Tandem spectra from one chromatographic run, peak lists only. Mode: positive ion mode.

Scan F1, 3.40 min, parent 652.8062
129.103 / 26 | 130.086 / 5 | 147.113 / 4 | 184.104 / 6 | 198.115 / 5 | 201.086 / 5 | 203.077 / 4 | 209.093 / 7 | 213.088 / 11 | 226.117 / 16 | 227.068 / 4 | 244.132 / 4 | 258.144 / 7 | 276.152 / 5 | 278.118 / 4 | 344.128 / 8 | 355.158 / 4 | 389.237 / 7 | 415.165 / 6 | 443.219 / 4 | 447.168 / 4 | 516.212 / 7 | 518.272 / 5 | 526.213 / 4 | 544.199 / 11 | 545.209 / 9 | 589.305 / 5 | 652.808 / 100

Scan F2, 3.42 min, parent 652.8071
129.102 / 46 | 130.084 / 8 | 147.113 / 8 | 208.103 / 5 | 213.086 / 12 | 226.120 / 14 | 230.123 / 8 | 244.130 / 16 | 245.135 / 7 | 258.142 / 12 | 276.157 / 13 | 316.147 / 6 | 332.130 / 6 | 337.160 / 5 | 344.123 / 12 | 355.156 / 5 | 373.182 / 6 | 387.166 / 6 | 389.236 / 9 | 415.169 / 9 | 447.151 / 13 | 455.164 / 5 | 468.237 / 6 | 516.204 / 6 | 518.284 / 10 | 544.205 / 13 | 585.259 / 5 | 652.807 / 100

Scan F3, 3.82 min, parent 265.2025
133.100 / 3 | 140.106 / 2 | 198.155 / 13 | 205.157 / 2 | 206.171 / 6 | 207.161 / 8 | 213.159 / 2 | 214.172 / 2 | 235.172 / 14 | 244.179 / 44 | 245.179 / 2 | 253.195 / 2 | 256.195 / 3 | 265.203 / 100

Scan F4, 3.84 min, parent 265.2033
198.155 / 13 | 205.163 / 3 | 206.169 / 5 | 207.160 / 8 | 214.169 / 3 | 215.176 / 2 | 235.172 / 16 | 244.179 / 55 | 245.182 / 3 | 256.198 / 4 | 265.204 / 100

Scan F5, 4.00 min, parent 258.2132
100.114 / 11 | 249.210 / 5 | 258.213 / 100

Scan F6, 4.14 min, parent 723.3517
129.101 / 100 | 201.083 / 14 | 213.084 / 28 | 226.119 / 63 | 237.121 / 41 | 240.134 / 40 | 244.129 / 26 | 265.120 / 14 | 267.126 / 16 | 294.177 / 30 | 344.128 / 25 | 405.208 / 17 | 415.165 / 30 | 423.222 / 13 | 544.214 / 63 | 657.286 / 21 | 658.279 / 13 | 723.352 / 31

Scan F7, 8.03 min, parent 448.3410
447.333 / 5 | 448.340 / 100

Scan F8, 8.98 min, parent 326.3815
184.206 / 2 | 186.223 / 26 | 187.225 / 3 | 326.381 / 100

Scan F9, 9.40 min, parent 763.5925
125.000 / 6 | 184.072 / 100 | 185.076 / 12 | 577.527 / 6 | 759.567 / 15 | 760.575 / 23 | 761.579 / 11 | 763.590 / 5

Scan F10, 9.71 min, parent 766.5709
125.001 / 5 | 146.979 / 5 | 184.073 / 100 | 185.077 / 9 | 341.307 / 5 | 766.572 / 19

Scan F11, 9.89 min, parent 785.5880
146.981 / 5 | 184.074 / 100 | 185.077 / 6 | 782.565 / 4 | 785.587 / 10

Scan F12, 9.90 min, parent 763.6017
184.074 / 100 | 185.077 / 13 | 759.575 / 18 | 760.579 / 22 | 761.589 / 11

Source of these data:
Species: Homo sapiens
Acquired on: maXis
Preparation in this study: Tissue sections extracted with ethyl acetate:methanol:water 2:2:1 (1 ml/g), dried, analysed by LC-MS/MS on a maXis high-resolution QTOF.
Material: lung tissue
Clinical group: cystic fibrosis
Extract: ethyl acetate:methanol:water 2:2:1
Study: Cystic Fibrosis Human lung tissue
Accession: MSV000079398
